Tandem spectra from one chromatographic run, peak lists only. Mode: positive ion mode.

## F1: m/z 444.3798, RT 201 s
59.062 48
310.211 15
323.211 13
323.232 13
324.227 60
341.220 12
341.236 19
342.245 21
384.244 27
384.284 20
402.268 12
427.302 18
427.371 27
444.378 100

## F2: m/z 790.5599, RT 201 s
177.091 2
184.073 14
772.491 1
772.547 19
788.014 1
790.558 100

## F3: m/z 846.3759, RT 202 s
119.087 3
133.064 2
184.073 8
263.128 2
279.118 9
397.204 5
551.229 18
695.284 8
786.488 2
828.518 10
828.568 7
829.345 100
829.548 2
846.372 72

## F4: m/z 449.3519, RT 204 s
59.063 100
356.114 3
389.253 3
389.343 2
392.178 2
414.330 6

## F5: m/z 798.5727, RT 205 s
113.133 2
149.022 17
167.034 6
184.074 13
261.146 3
279.158 7
391.284 100
408.314 3
738.509 2
740.491 2
762.542 12
780.548 33
781.518 3

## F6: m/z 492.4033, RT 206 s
88.109 2
102.129 100
175.111 7
251.050 29
269.150 5
307.108 43
325.217 2
363.171 60
419.229 51
475.169 3
475.294 82
475.337 5
492.399 59

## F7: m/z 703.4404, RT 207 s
219.173 1
467.268 5
485.278 7
581.252 2
617.183 1
637.308 6
643.153 2
643.314 27
661.322 66
662.294 8
679.315 4
686.462 2
701.164 2
703.441 100

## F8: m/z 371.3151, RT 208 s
59.063 39
88.113 88
111.049 29
129.054 100
137.132 8
147.063 45
187.072 13
241.184 14
268.976 30
311.296 8
312.299 94
354.271 13
354.306 13
354.347 39

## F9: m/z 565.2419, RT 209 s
215.145 6
223.046 7
271.193 1
279.113 13
297.118 2
335.177 2
338.274 1
338.930 2
377.093 2
397.052 3
453.121 12
509.186 26
529.896 2
565.243 100

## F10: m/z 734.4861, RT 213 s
152.107 8
184.073 8
219.176 5
281.125 17
327.077 8
391.284 5
443.228 12
499.288 9
605.333 14
616.175 67
661.394 31
674.224 18
717.457 76
734.489 100

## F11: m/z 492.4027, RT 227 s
100.115 3
102.128 100
251.048 9
307.112 12
325.220 2
363.175 38
419.233 14
419.245 7
475.300 53
490.831 3
492.405 44

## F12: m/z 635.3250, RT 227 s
163.114 3
219.171 4
223.048 4
245.144 2
279.131 3
361.093 3
361.108 2
467.127 6
467.153 4
523.210 14
575.268 3
579.266 21
579.291 2
635.325 100

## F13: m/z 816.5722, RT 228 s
184.074 13
185.076 1
633.479 1
645.426 1
646.431 2
665.264 4
716.489 1
756.541 1
780.539 5
780.585 2
781.322 1
798.558 24
799.328 1
816.572 100

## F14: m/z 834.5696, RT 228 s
219.174 3
336.191 4
470.229 2
554.356 3
576.272 8
632.335 10
660.402 6
688.397 7
705.431 2
716.461 2
761.485 13
772.524 4
817.548 100
834.575 35

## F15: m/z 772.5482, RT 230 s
184.073 22
754.534 100
772.546 60

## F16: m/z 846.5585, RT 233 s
184.073 13
550.342 1
593.399 1
620.394 2
621.406 2
787.488 3
788.532 4
810.568 2
810.591 1
825.882 1
828.552 45
846.547 100

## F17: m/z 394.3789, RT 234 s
59.063 100
133.083 8
149.025 27
150.024 27
151.030 29
152.032 14
167.036 17
168.040 13
195.121 22
281.174 10
377.013 6
377.302 10
377.322 22
377.338 14

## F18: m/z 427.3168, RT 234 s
81.073 3
127.112 4
165.095 5
184.076 46
203.077 32
221.148 74
287.186 6
295.194 23
357.166 14
392.370 22
409.343 53
427.315 100

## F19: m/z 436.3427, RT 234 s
71.091 7
100.115 4
113.132 4
149.022 54
167.029 5
167.037 3
184.069 4
261.147 5
275.156 9
279.155 9
376.276 19
391.284 84
401.347 3
436.338 100

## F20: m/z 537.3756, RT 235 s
169.067 40
281.049 100
282.044 44
372.948 51
383.338 30
385.287 30
385.306 24
403.303 41
417.147 13
417.166 44
435.159 45
506.271 21
520.127 35
520.147 21

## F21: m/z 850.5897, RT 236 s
184.073 11
666.522 1
667.480 1
777.468 2
791.455 2
791.538 1
796.539 1
797.555 2
814.575 10
814.609 3
832.576 22
833.543 3
833.568 1
850.596 100

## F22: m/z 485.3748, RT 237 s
59.062 100
149.022 19
172.983 19
214.986 25
232.996 36
259.004 32
295.195 19
320.989 40
381.080 17
383.338 83
386.290 22
412.265 23
425.288 41
425.353 17

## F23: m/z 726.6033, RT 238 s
149.022 26
167.034 13
261.152 7
286.171 4
335.135 5
336.231 16
369.359 5
391.286 100
397.296 11
398.297 34
415.311 10
666.433 11
709.460 7
726.609 32

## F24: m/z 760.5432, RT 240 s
184.073 22
742.534 100
760.549 61

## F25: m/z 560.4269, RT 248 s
147.116 3
161.131 2
367.339 2
368.175 3
369.351 100
441.320 4
560.426 42

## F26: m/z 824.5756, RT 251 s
184.073 18
674.435 2
806.564 78
824.575 100

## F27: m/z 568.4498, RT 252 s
60.082 1
102.129 29
218.157 2
399.303 1
515.466 4
533.496 1
551.362 4
568.442 100

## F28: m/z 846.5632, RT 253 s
184.074 14
787.485 3
810.583 6
814.556 1
828.555 61
846.556 100

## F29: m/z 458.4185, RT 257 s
88.113 100
111.079 9
121.061 7
156.030 5
173.039 14
184.076 9
221.157 10
315.174 15
329.176 42
341.283 12
385.233 86
398.301 72
423.366 33
441.311 63

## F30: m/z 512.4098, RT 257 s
88.113 34
245.151 4
271.166 6
285.184 4
313.177 6
325.213 6
327.196 7
341.245 16
351.261 20
369.242 31
369.266 9
411.274 7
425.301 100
512.409 94

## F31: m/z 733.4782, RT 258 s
151.112 8
184.071 11
219.164 21
326.340 7
492.216 100
548.282 61
604.323 23
604.343 35
636.435 5
660.395 42
715.527 11
733.473 80

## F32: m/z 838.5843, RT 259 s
184.073 56
341.312 5
414.273 4
655.507 7
779.472 13
796.534 3
802.551 8
803.575 6
820.438 4
820.557 44
820.585 100
821.224 3
832.305 4

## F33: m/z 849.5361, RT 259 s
184.073 8
219.175 2
502.212 3
514.230 2
608.256 19
664.299 1
664.319 5
720.383 3
790.512 3
814.597 2
831.569 29
846.808 3
846.826 3
849.536 100

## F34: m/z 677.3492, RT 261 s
59.062 9
558.155 4
616.166 5
616.193 5
617.182 100

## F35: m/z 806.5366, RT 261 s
184.073 13
391.281 1
399.245 1
416.305 1
623.468 1
623.516 1
747.489 1
747.517 1
756.543 3
757.565 1
771.529 1
774.558 1
788.541 24
806.544 100

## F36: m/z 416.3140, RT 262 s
129.058 13
135.083 48
191.146 39
193.124 35
249.188 35
287.164 69
299.162 15
343.226 58
343.247 19
399.249 80
399.333 37
399.353 15
407.263 14
416.319 100

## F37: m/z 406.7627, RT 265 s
86.098 3
125.001 5
163.016 4
260.110 3
295.195 6
313.213 4
316.157 2
317.179 100
335.189 47
353.203 6
397.753 19
406.760 31

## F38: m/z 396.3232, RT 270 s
57.072 3
59.064 100
71.087 3
101.061 4
119.070 3
134.095 2
149.023 34
162.092 9
249.073 4
261.156 2
338.341 11
379.211 12
379.309 5
396.328 97

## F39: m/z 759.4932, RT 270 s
177.127 13
184.074 23
185.074 8
219.174 100
281.045 6
281.127 8
303.314 6
338.349 36
369.351 10
405.300 7
717.464 7
741.556 24
742.478 14
742.512 6

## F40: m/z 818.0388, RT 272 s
184.073 100
185.076 11
420.331 5
635.461 5
678.457 10
713.619 21
718.494 10
757.556 7
757.659 18
782.560 5
799.575 14
800.590 13
800.617 5
818.042 90

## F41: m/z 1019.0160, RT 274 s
343.347 4
344.350 100
681.682 95
1019.011 18

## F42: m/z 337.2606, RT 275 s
163.148 57
223.133 67
279.089 56
319.245 100
319.294 20

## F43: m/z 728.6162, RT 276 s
113.132 3
149.024 33
167.034 10
261.147 5
279.159 12
391.284 100
728.611 3

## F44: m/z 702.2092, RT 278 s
223.064 12
267.001 7
281.053 14
297.085 8
315.092 6
341.016 20
355.071 55
371.102 53
429.090 40
445.122 29
644.292 11
667.171 12
685.184 7
702.212 100

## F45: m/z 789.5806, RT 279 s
184.073 18
185.076 3
451.271 3
451.373 15
452.268 3
452.377 19
771.572 96
789.576 100

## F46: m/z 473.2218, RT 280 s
147.021 10
147.117 4
165.032 4
210.993 3
229.003 4
305.033 4
305.130 3
335.180 3
361.097 10
361.193 7
417.159 100
417.255 4
473.223 44

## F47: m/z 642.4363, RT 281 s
119.087 13
385.295 20
453.121 16
487.344 13
505.353 28
509.185 31
512.203 10
513.191 18
565.251 14
569.264 17
621.314 25
625.323 100
625.410 76
642.441 57

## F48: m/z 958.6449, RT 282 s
335.178 2
509.185 9
565.248 10
621.309 100
958.641 49

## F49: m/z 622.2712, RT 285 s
223.051 18
224.054 10
271.205 10
272.208 12
279.114 16
280.117 12
335.176 13
336.180 17
453.122 18
454.125 28
509.184 39
510.188 100
565.247 13
566.251 75

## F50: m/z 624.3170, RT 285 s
223.049 2
224.057 2
280.116 2
336.182 2
337.179 2
454.125 2
455.126 4
456.131 3
510.189 3
511.191 10
512.193 17
567.252 5
568.256 12
624.318 100

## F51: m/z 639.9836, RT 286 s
223.052 8
279.114 6
280.118 6
336.180 8
453.122 5
454.125 11
455.127 5
509.184 12
510.188 42
511.190 24
566.250 28
567.253 22
622.311 89
623.315 100

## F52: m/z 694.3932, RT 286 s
74.097 10
184.062 1
184.081 1
509.189 2
565.256 1
579.531 16
621.313 10
634.177 1
676.472 1
694.395 100

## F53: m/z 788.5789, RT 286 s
184.073 23
770.569 100
788.580 50

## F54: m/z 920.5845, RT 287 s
267.210 3
341.305 10
621.310 6
625.514 100
643.527 3
885.539 20
885.577 10
902.609 2
920.588 13

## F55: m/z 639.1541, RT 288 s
223.053 6
272.210 6
279.116 8
280.119 6
335.178 9
336.182 11
453.123 9
454.127 12
509.185 22
510.188 29
565.248 13
566.250 38
621.309 15
622.311 100

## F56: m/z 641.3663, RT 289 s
455.128 3
456.130 3
510.188 3
511.191 11
512.193 16
567.253 5
568.256 15
623.315 4
624.318 100

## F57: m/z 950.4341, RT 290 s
330.186 2
330.264 6
509.185 5
565.247 8
621.308 100
638.336 36
774.343 2
915.583 2
950.435 80

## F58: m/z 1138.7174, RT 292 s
509.184 3
565.247 6
621.310 100
638.337 58
1138.720 19

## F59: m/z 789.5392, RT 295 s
184.073 18
185.077 3
771.571 100

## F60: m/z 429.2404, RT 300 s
88.114 17
266.245 6
369.193 5
383.333 15
429.236 100

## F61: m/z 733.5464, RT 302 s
282.278 12
365.193 2
367.339 2
369.350 15
383.333 21
384.346 1
638.526 1
677.322 1
697.513 9
698.519 4
715.529 8
716.509 4
716.583 3
733.541 100

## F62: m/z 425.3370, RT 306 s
57.071 10
149.093 7
177.089 5
205.157 9
233.158 7
239.153 6
257.119 29
258.984 4
313.178 86
367.272 5
368.237 6
369.244 88
408.375 8
425.338 100

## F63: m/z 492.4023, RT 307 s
88.113 2
100.113 4
102.129 100
251.047 22
307.112 33
363.171 57
418.366 3
419.235 38
475.293 75
492.403 56

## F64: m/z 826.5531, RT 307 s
184.074 17
643.516 4
767.509 7
808.582 100

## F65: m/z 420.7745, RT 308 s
86.096 3
149.026 3
181.025 4
257.003 5
317.180 100
323.222 17
335.190 48
341.233 4
353.203 12
367.341 6
385.342 5
385.357 4
411.770 23
420.775 45

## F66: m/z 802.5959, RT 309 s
184.074 18
784.581 100
802.591 31

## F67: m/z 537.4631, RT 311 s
59.063 36
152.037 16
155.035 16
281.056 24
282.049 13
352.272 17
359.195 22
360.180 39
360.204 12
369.356 51
389.182 10
461.408 9
520.387 27
537.458 100

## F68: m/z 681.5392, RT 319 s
59.066 39
59.069 7
621.301 100
639.322 11
664.442 57
664.453 23
681.537 39

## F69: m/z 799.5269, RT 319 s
149.023 26
167.035 13
184.073 31
217.159 17
219.175 25
280.161 10
391.284 88
392.287 97
540.470 18
564.341 17
680.433 15
740.465 12
781.569 100
782.506 21

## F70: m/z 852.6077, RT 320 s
184.074 21
575.502 3
834.597 100
852.608 81

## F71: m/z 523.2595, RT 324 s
107.050 5
129.070 2
131.051 3
131.086 5
133.066 2
141.071 2
144.056 3
159.020 7
159.081 37
215.083 9
253.121 5
271.145 2
443.324 2
523.259 100

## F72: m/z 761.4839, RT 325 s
184.072 9
219.174 99
519.199 9
520.198 12
526.282 7
575.266 13
576.270 12
621.346 7
631.320 7
632.326 56
688.397 58
744.450 54
744.554 7
761.482 100

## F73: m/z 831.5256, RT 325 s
163.110 2
184.073 8
186.077 2
219.174 9
350.172 3
378.164 2
540.267 3
568.337 5
702.372 4
786.499 65
796.584 2
813.605 53
814.509 2
831.528 100

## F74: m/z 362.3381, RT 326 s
121.100 6
139.113 4
241.989 9
259.990 1
260.002 3
291.197 14
309.209 1
327.127 2
327.213 10
327.258 8
345.209 3
345.237 5
345.298 14
362.340 100

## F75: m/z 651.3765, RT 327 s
159.085 7
309.180 6
335.255 6
336.266 5
337.272 5
338.281 11
369.355 4
383.329 2
539.262 7
595.314 13
598.491 14
616.505 100
651.382 24

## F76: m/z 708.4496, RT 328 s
88.114 16
184.070 2
259.213 1
270.134 1
279.119 1
369.354 3
384.344 1
621.343 7
632.335 4
690.380 2
691.375 3
691.490 1
706.099 1
708.446 100

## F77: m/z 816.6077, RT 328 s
184.074 18
798.596 100
799.511 2
816.604 84

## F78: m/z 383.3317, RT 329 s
81.072 3
163.148 2
310.313 3
331.342 4
349.345 12
366.372 100
383.330 95

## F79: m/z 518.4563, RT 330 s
88.113 37
133.095 1
159.115 2
161.128 1
215.185 1
325.290 1
367.332 15
385.345 8
431.352 15
438.372 1
483.380 3
501.391 2
516.786 1
518.454 100

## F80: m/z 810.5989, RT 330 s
184.073 19
369.349 2
631.496 1
792.583 66
810.597 100

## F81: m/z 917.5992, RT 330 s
219.175 29
468.214 6
469.361 22
470.368 33
471.369 16
519.195 8
524.274 18
552.337 6
575.264 7
631.329 14
687.384 8
770.501 17
812.634 6
917.597 100

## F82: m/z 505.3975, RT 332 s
59.063 65
59.084 4
117.037 2
209.077 4
432.354 8
470.370 66
505.394 100

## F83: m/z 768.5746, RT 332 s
347.187 7
365.194 11
367.337 18
369.351 69
383.205 4
383.331 23
384.343 5
715.521 7
733.537 20
733.564 6
750.532 4
750.560 7
751.556 13
768.570 100

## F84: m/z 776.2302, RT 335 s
223.062 6
281.050 11
297.081 5
341.016 11
355.069 30
371.100 32
415.040 4
429.090 18
445.119 17
503.106 15
519.137 6
717.445 6
741.191 15
776.228 100

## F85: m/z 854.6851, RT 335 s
149.023 8
167.035 3
184.074 16
279.158 5
391.284 57
408.317 2
429.372 14
447.343 15
577.509 3
836.609 100
854.686 7

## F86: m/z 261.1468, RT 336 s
79.057 7
82.088 5
98.976 100
99.980 39
116.986 12
124.128 12
141.001 32
141.013 7
158.993 25
159.031 7
159.046 21
160.036 33
200.023 12
201.065 16

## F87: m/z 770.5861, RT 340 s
184.072 6
349.199 8
367.207 7
367.336 51
369.351 72
370.357 11
385.336 7
711.397 10
711.476 6
717.538 23
735.548 32
752.543 9
753.553 8
770.579 100

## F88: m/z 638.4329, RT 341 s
88.113 23
223.052 3
271.205 4
279.109 3
335.177 6
453.121 6
509.183 24
565.247 18
603.493 3
621.307 100
638.432 92

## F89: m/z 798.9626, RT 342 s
149.024 22
167.033 10
184.075 10
261.149 5
279.165 8
352.349 4
391.283 100
408.309 5
465.281 5
605.473 11
763.538 8
763.590 8
780.566 14
780.590 8

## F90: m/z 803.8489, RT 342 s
203.143 3
204.146 2
219.175 100
220.178 89
221.180 27
730.466 5
786.529 33

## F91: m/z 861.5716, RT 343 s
163.112 8
217.159 7
219.174 51
468.208 8
519.197 15
524.275 31
575.266 21
631.322 37
687.384 23
743.447 21
760.480 9
770.502 20
844.553 24
861.582 100

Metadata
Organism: Rattus norvegicus
Treatment: caloric restriction 40%
Time: 52 weeks of diet
Genotype: high capacity runner
Material: plasma
Method: reversed phase LC-QTOF
Feeding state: Fast
Title: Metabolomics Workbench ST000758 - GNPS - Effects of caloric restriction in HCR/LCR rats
